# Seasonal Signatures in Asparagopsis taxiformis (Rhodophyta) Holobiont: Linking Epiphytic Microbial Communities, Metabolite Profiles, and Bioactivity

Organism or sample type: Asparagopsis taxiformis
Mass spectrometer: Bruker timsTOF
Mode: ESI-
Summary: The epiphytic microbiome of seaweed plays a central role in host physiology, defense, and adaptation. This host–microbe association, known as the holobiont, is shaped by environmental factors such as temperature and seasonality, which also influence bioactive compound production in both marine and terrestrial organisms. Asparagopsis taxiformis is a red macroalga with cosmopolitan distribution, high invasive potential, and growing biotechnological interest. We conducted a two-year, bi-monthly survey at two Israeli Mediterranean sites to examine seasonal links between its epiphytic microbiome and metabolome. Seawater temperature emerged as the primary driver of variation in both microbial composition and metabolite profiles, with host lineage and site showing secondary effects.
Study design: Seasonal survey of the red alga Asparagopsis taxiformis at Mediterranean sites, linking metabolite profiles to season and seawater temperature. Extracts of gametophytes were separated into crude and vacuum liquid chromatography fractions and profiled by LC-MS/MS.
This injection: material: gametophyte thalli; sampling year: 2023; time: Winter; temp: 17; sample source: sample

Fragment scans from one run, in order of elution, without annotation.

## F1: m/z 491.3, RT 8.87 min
126.9:8 491.3:100

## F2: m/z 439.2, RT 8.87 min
126.9:100

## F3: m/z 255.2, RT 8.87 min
101.0:2 255.2:100

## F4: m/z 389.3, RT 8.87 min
329.3:100

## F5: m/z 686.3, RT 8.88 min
139.0:100

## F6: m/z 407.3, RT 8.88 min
389.3:100 407.3:41

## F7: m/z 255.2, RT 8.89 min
237.2:2 255.2:100

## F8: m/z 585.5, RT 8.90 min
255.2:100 256.2:17 257.2:1

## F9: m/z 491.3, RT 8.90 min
491.3:100

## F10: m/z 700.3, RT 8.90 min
123.1:19 167.1:29 181.1:24 255.2:45 312.3:100 327.1:19 476.3:32 496.3:20 641.6:53 642.6:29

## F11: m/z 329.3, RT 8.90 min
311.3:6 313.2:4 313.3:7 314.2:6 329.3:100

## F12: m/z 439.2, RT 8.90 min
126.9:100 255.2:17

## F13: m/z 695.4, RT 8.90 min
126.9:52 160.8:8 161.1:100 162.1:10 255.2:42 256.2:15 397.2:42

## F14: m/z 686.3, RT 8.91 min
126.9:100 255.2:65 312.3:50 641.6:46

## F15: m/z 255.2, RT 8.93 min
237.2:1 255.2:100

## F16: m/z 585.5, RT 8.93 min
255.2:100 256.2:15

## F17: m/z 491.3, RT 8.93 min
125.1:2 126.9:2 473.2:2 491.3:100

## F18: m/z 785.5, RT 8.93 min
126.9:22 310.2:6 785.4:5 785.5:100

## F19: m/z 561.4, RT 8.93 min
131.9:1 229.2:9 255.2:100 256.2:11 305.2:2 305.2:4 306.2:3 306.3:2 333.2:5 389.7:1

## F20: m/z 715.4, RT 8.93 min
116.9:16 126.9:33 163.1:25 181.1:100 255.2:88 256.2:31 399.2:16 491.3:47 655.4:52 656.4:20

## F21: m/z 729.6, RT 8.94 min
126.9:4 255.2:100 256.2:14 473.4:3 729.4:2

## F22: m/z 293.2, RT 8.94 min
192.1:38 238.9:24 293.2:33 293.2:100

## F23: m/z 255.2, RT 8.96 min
237.2:1 255.2:100

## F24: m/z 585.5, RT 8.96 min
255.2:100 256.2:15

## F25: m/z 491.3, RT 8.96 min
491.3:3 491.3:100 491.4:3

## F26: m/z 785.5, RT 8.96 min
126.9:41 255.2:6 455.4:7 785.4:7 785.4:100

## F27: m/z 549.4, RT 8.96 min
126.9:2 172.8:2 199.2:2 215.2:2 216.2:2 229.2:100 230.2:18 231.2:2 319.2:17 549.4:8

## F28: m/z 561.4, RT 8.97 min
126.9:4 229.2:10 243.2:3 255.2:100 256.2:18 303.2:3 305.2:7 305.2:2 306.2:3 319.2:4

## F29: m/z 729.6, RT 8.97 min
126.9:3 255.2:100 256.2:20 473.4:4 474.4:1 727.4:1

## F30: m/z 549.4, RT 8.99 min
126.9:4 183.2:3 215.2:4 218.8:3 229.2:100 230.2:10 319.2:11 320.2:3 533.4:2 549.4:7

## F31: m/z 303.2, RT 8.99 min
126.9:8 219.1:5 255.2:19 256.2:100 257.2:8 258.2:6 303.2:86

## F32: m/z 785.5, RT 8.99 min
126.9:30 432.2:16 785.4:100

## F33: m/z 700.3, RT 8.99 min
126.9:41 167.1:20 220.1:15 255.2:32 312.3:100 313.3:26 476.3:32 496.3:18 641.6:67 642.6:30

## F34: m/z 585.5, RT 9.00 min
255.2:100 256.2:17 257.2:1

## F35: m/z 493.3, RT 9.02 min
255.2:2 363.2:4 372.6:1 433.3:2 491.3:7 493.3:2 493.3:100

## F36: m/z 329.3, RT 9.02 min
295.2:3 312.3:6 313.3:8 329.3:100

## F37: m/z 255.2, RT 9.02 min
237.2:1 255.2:1 255.2:100

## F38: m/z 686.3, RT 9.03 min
126.9:46 312.3:24 313.3:35 355.3:100 356.3:47 642.6:23 686.5:29

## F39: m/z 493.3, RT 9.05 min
363.2:3 433.3:2 491.3:4 493.3:100

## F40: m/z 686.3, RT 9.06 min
126.9:100 355.3:81 356.3:28 391.0:26 614.5:36 641.6:46

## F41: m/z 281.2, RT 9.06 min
226.0:8 281.3:100

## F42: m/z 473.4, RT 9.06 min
473.4:100

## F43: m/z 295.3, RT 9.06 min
294.3:100

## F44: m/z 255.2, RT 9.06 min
255.2:100 256.2:18 257.2:2

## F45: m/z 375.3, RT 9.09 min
281.2:100

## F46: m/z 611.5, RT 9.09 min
126.9:1 281.2:100 282.3:15 283.3:2 453.7:1 533.4:1 534.4:1

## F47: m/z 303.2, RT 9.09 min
145.1:1 256.2:5 257.2:1 289.2:1 303.2:3 303.2:100

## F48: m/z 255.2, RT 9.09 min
255.2:100 256.2:15 257.2:2

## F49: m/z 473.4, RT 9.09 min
246.8:18 473.4:100

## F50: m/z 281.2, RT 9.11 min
281.1:1 281.2:1 281.2:1 281.2:100

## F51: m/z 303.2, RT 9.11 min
219.1:2 241.2:1 252.5:2 256.2:2 256.2:5 257.2:2 303.2:2 303.2:100

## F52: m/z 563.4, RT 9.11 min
126.9:3 229.2:100 230.2:12 243.2:12 255.2:15 281.2:74 282.3:14 333.2:8 334.2:2 563.4:12

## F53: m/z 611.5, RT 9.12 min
281.2:100 282.3:19 283.3:1

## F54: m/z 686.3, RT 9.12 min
126.9:100 281.2:79 312.3:69 355.3:36 516.3:42 641.6:81 642.6:36

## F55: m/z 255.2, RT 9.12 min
237.2:1 255.2:100 255.3:1

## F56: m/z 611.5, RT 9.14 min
281.2:100 282.3:16 283.3:1 283.3:1

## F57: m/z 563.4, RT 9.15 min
126.9:6 229.2:84 230.2:12 243.2:24 255.2:5 281.2:100 282.3:21 319.2:4 333.2:12 563.4:10

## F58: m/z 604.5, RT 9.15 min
126.9:39 350.2:8 604.4:6 604.4:15 604.5:100

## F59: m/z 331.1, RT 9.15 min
126.9:100 312.3:9 313.3:23 329.3:50 331.1:82 331.3:34

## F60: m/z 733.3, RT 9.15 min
126.9:46 255.2:17 255.2:28 256.2:24 281.2:20 449.3:17 605.4:100 606.4:36 607.4:21 733.3:27
